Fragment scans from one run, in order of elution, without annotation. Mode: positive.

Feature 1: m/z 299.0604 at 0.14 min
m/z & intensité (%) \\
85.1011 & 55 \\
93.8655 & 49 \\
94.0266 & 53 \\
102.0535 & 54 \\
103.0748 & 100 \\
109.1014 & 52 \\
111.0803 & 49 \\
111.1166 & 50 \\
117.0906 & 83 \\
122.0707 & 78 \\
135.1165 & 76 \\
211.1492 & 51 \\
219.8555 & 51 \\
253.1951 & 51 \\
271.1693 & 58 \\
281.1174 & 67 \\
281.1531 & 54 \\
281.1894 & 85 \\

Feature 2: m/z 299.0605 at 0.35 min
m/z & intensité (%) \\
59.9490 & 38 \\
69.0702 & 81 \\
81.0700 & 40 \\
83.0858 & 47 \\
97.1012 & 72 \\
103.0754 & 89 \\
111.0804 & 64 \\
129.0547 & 81 \\
175.1119 & 68 \\
185.1961 & 40 \\
186.8322 & 41 \\
219.1016 & 41 \\
253.1230 & 66 \\
253.1601 & 100 \\
253.1966 & 85 \\
270.8457 & 38 \\
271.1727 & 74 \\
281.1542 & 75 \\

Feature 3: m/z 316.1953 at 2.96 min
m/z & intensité (%) \\
66.9257 & 39 \\
87.0433 & 96 \\
93.8949 & 38 \\
114.0907 & 57 \\
127.0316 & 93 \\
137.9757 & 38 \\
190.9194 & 42 \\
271.1435 & 67 \\
281.1062 & 42 \\
298.1138 & 100 \\
298.1808 & 43 \\
300.1331 & 40 \\

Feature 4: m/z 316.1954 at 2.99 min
m/z & intensité (%) \\
81.9804 & 1 \\
86.9815 & 1 \\
87.0440 & 2 \\
97.0965 & 1 \\
114.0910 & 1 \\
120.0453 & 1 \\
171.1609 & 1 \\
197.2161 & 1 \\
260.1931 & 1 \\
268.1113 & 1 \\
271.9195 & 1 \\
281.1049 & 1 \\
288.1632 & 1 \\
292.9969 & 1 \\
293.0309 & 1 \\
298.1169 & 1 \\
298.1488 & 2 \\
316.1919 & 100 \\

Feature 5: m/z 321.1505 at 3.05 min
m/z & intensité (%) \\
289.1178 & 2 \\
303.1406 & 85 \\
321.1517 & 100 \\

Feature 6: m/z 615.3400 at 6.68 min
m/z & intensité (%) \\
614.3419 & 15 \\
615.3443 & 100 \\

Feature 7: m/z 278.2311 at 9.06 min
m/z & intensité (%) \\
57.0334 & 43 \\
63.9380 & 34 \\
68.0872 & 44 \\
80.8689 & 35 \\
84.9178 & 33 \\
94.0419 & 42 \\
153.8186 & 43 \\
157.1217 & 38 \\
218.1187 & 82 \\
232.1360 & 70 \\
232.1702 & 41 \\
236.1367 & 40 \\
246.1131 & 80 \\
250.0780 & 64 \\
260.1316 & 100 \\
260.1649 & 90 \\

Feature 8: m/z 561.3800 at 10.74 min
m/z & intensité (%) \\
525.3563 & 1 \\
541.3598 & 1 \\
542.3672 & 1 \\
543.3680 & 29 \\
561.3787 & 100 \\

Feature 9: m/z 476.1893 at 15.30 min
m/z & intensité (%) \\
50.9608 & 19 \\
119.9211 & 20 \\
120.9800 & 27 \\
129.8990 & 22 \\
133.0852 & 28 \\
133.1746 & 18 \\
135.0796 & 21 \\
136.9863 & 20 \\
146.0090 & 19 \\
149.0232 & 41 \\
235.0963 & 43 \\
276.2932 & 20 \\
289.1024 & 19 \\
298.1875 & 36 \\
305.8891 & 24 \\
458.2310 & 34 \\
458.3236 & 33 \\
476.1871 & 100 \\

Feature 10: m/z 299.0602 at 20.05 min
m/z & intensité (%) \\
109.1010 & 28 \\
122.0710 & 37 \\
137.1334 & 34 \\
147.1176 & 50 \\
159.1178 & 42 \\
201.0919 & 30 \\
201.1276 & 40 \\
211.0569 & 32 \\
211.1129 & 43 \\
211.1484 & 38 \\
239.1431 & 58 \\
239.1815 & 43 \\
253.1599 & 42 \\
253.1961 & 75 \\
271.1702 & 39 \\
281.1553 & 67 \\
281.1868 & 100 \\
284.1223 & 33 \\

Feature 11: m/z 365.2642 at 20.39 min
m/z & intensité (%) \\
95.0854 & 55 \\
105.0693 & 48 \\
109.1009 & 61 \\
119.0852 & 53 \\
125.0956 & 45 \\
131.0854 & 36 \\
137.1323 & 54 \\
147.1160 & 53 \\
149.0954 & 56 \\
186.8139 & 35 \\
189.1277 & 49 \\
201.1265 & 50 \\
207.0650 & 64 \\
297.1509 & 38 \\
305.2435 & 100 \\
348.2578 & 35 \\
351.0226 & 69 \\
359.9992 & 68 \\

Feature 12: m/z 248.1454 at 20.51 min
m/z & intensité (%) \\
203.0706 & 1 \\
225.0427 & 2 \\
233.0977 & 1 \\
248.1458 & 100 \\

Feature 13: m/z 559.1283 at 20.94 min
m/z & intensité (%) \\
69.0444 & 2 \\
95.0851 & 1 \\
121.1016 & 2 \\
135.1158 & 1 \\
137.0956 & 3 \\
149.0231 & 4 \\
149.0959 & 2 \\
198.9924 & 3 \\
213.1078 & 1 \\
248.7817 & 1 \\
275.0252 & 3 \\
289.1444 & 1 \\
336.9771 & 1 \\
380.1896 & 1 \\
501.9116 & 2 \\
529.3676 & 1 \\
541.3259 & 1 \\
559.1293 & 100 \\

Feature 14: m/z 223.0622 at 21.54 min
m/z & intensité (%) \\
203.0471 & 5 \\
207.0303 & 11 \\
214.9848 & 5 \\
217.0646 & 7 \\
223.0645 & 100 \\

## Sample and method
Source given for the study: environmental samples
Instrument: LTQ Orbitrap Elite
Preparation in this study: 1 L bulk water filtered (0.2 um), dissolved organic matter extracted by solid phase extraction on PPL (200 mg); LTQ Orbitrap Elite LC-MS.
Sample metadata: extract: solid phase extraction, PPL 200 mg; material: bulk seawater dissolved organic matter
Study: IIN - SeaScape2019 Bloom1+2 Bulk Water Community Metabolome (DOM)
